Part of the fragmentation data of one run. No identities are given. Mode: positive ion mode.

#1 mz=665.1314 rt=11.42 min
Intense [50-100%]: 87.045 117.093 226.955 380.255 438.296 447.301
Moderate [15-50%]: 157.106 158.966 389.259 409.273 467.318 496.334 563.381 621.428

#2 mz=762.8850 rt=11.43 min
Intense [50-100%]: 226.954
Moderate [15-50%]: 87.045 117.094 158.965 216.926 352.904 389.259 409.272 438.293 447.301 467.316 496.839 505.343 525.356

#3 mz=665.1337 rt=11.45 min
Intense [50-100%]: 117.094 226.953 389.251 409.272 438.294 447.298 467.317 467.819 505.342 563.386 621.426
Moderate [15-50%]: 175.135 380.249 496.334

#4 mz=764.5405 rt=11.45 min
Intense [50-100%]: 764.536
Moderate [15-50%]: 226.955
Faint [0-15%]: 117.094 380.252 409.275 438.292 467.315 496.333 496.835 525.360 583.394 679.468 762.526 763.019

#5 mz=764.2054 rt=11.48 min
Intense [50-100%]: 764.202
Moderate [15-50%]: 226.954 467.315 762.518
Faint [0-15%]: 87.044 101.074 117.093 175.135 438.291 438.796 447.300 496.337 679.472 737.508

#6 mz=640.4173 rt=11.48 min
Intense [50-100%]: 640.419
Faint [0-15%]: 87.046 90.976 158.970 200.954 216.923 226.956 283.270 311.297

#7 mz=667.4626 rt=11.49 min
Intense [50-100%]: 667.461
Faint [0-15%]: 87.045 117.093 158.967 226.954 380.251 389.256 409.275 438.291 447.299 467.312 505.338 563.384 621.424

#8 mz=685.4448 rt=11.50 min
Intense [50-100%]: 685.443
Faint [0-15%]: 133.091 158.969 226.955 496.270 497.278 553.336 608.395 609.410 667.467 667.795 683.456

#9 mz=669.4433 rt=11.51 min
Intense [50-100%]: 667.464 667.798
Moderate [15-50%]: 666.782 667.116
Faint [0-15%]: 87.047 117.093 158.970 226.956 438.295 447.296 467.314 563.380 621.425 669.439

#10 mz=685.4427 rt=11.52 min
Intense [50-100%]: 685.444
Faint [0-15%]: 216.927 226.953 496.274 497.283 552.345 553.343 609.403 665.470 666.767 667.466 667.806 668.137 683.453

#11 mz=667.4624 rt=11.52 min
Intense [50-100%]: 667.462
Faint [0-15%]: 87.045 175.136 226.956 380.250 389.255 409.273 438.290 447.298 467.318 505.337 552.339 563.382 621.423

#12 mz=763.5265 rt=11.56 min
Intense [50-100%]: 101.073 226.954
Moderate [15-50%]: 117.090 186.127 216.926 380.251 438.300 496.335 505.341 525.359 525.868 583.910 693.567 737.515

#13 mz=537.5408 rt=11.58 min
Intense [50-100%]: 282.283
Moderate [15-50%]: 281.300 283.286 299.310
Faint [0-15%]: 90.979 300.313

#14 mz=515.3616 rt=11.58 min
Intense [50-100%]: 515.360
Moderate [15-50%]: 158.967
Faint [0-15%]: 90.978 107.969 175.035 226.955 283.265 469.316

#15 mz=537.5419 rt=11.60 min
Intense [50-100%]: 282.284
Moderate [15-50%]: 283.286 299.310
Faint [0-15%]: 281.299 284.291 300.313 537.544

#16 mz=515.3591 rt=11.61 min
Intense [50-100%]: 515.360
Moderate [15-50%]: 226.953
Faint [0-15%]: 107.967 158.967 174.941 175.039 513.345 513.412

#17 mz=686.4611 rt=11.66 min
Intense [50-100%]: 686.461
Faint [0-15%]: 87.044 117.093 226.957 351.233 438.793 505.342 621.424 667.458 667.780 671.463 683.453 683.949 684.446

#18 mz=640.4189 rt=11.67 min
Intense [50-100%]: 640.417
Faint [0-15%]: 158.969 226.956 617.412 617.924 638.104

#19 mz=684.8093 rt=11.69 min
Intense [50-100%]: 87.045
Moderate [15-50%]: 81.033 117.093 175.136 226.955 380.255 389.258 447.296 475.294 496.329 505.346 670.793 671.125 679.464

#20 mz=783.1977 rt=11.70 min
Intense [50-100%]: 783.202
Moderate [15-50%]: 87.045 226.954
Faint [0-15%]: 117.094 200.123 203.130 229.147 319.215 394.250 713.486 764.540 767.876 779.528 780.532

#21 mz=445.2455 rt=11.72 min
Intense [50-100%]: 445.246
Moderate [15-50%]: 399.238 443.336
Faint [0-15%]: 90.979 107.966 158.967 175.038 176.063 243.953 443.306

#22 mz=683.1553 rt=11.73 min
Intense [50-100%]: 87.046 117.092 186.128 203.130 226.957 563.382
Moderate [15-50%]: 175.135 447.294 467.310 467.819 505.340 525.861 621.421 679.470

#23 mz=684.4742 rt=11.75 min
Intense [50-100%]: 87.045 409.273 438.292 447.297 505.337
Moderate [15-50%]: 117.093 175.134 186.128 200.124 380.248 389.256 563.378 621.425 679.463

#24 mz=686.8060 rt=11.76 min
Intense [50-100%]: 686.804
Faint [0-15%]: 87.046 117.092 175.135 389.252 409.272 438.292 438.796 447.295 467.311 505.345 563.380 621.421 679.467

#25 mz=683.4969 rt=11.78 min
Intense [50-100%]: 87.044 117.092 175.135 389.257 438.291 438.791 447.298 467.312 505.344 563.379 621.423 679.463 680.464
Moderate [15-50%]: 226.954

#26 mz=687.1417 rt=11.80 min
Intense [50-100%]: 687.144
Faint [0-15%]: 87.045 117.092 157.107 380.251 389.253 409.271 438.290 447.300 467.312 496.341 505.339 563.383 679.468

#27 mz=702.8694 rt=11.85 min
Intense [50-100%]: 226.954
Moderate [15-50%]: 87.046 90.978 158.967 362.931
Faint [0-15%]: 227.956 294.934 430.913 669.435 690.146 698.960 699.459 699.963 700.469

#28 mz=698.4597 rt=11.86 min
Intense [50-100%]: 226.954 698.459
Moderate [15-50%]: 158.966 695.801
Faint [0-15%]: 87.043 90.978 99.080 362.935 430.919 675.958 695.476 696.148

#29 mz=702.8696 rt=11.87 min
Intense [50-100%]: 226.955
Moderate [15-50%]: 87.044 158.965
Faint [0-15%]: 90.979 117.094 229.146 287.191 294.943 362.930 669.429 699.462 699.972 700.473 701.132

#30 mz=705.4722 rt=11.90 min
Intense [50-100%]: 226.954 705.471
Moderate [15-50%]: 87.046 158.966 686.810 687.145
Faint [0-15%]: 90.978 175.135 227.957 294.937 362.926 430.917 687.487 690.474

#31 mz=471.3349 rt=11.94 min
Intense [50-100%]: 471.332
Faint [0-15%]: 135.005 200.957

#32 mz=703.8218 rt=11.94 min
Intense [50-100%]: 226.954
Moderate [15-50%]: 87.044 158.966
Faint [0-15%]: 90.976 117.093 175.135 200.119 203.129 227.957 294.940 362.929 417.249 686.810 690.140

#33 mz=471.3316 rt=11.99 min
Intense [50-100%]: 471.330
Faint [0-15%]: 468.549

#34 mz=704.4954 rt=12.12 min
Intense [50-100%]: 226.954
Moderate [15-50%]: 158.965
Faint [0-15%]: 87.044 90.976 117.091 175.134 227.958 362.928 409.265 447.299 467.314 496.332 505.341 563.375

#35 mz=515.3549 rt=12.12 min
Intense [50-100%]: 515.356
Faint [0-15%]: 90.976 107.969 158.966 226.955 243.947

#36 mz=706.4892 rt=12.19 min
Intense [50-100%]: 226.953 706.488
Moderate [15-50%]: 158.965
Faint [0-15%]: 90.977 227.953 362.925 430.917 438.287 496.331 505.341 525.355 621.423 679.458 704.971

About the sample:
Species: Mus musculus
Mass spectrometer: maXis
Preparation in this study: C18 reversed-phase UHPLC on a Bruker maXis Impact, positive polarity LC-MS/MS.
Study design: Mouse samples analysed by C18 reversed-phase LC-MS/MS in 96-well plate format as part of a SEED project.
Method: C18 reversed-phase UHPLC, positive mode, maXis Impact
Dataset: SEED - select analysis files
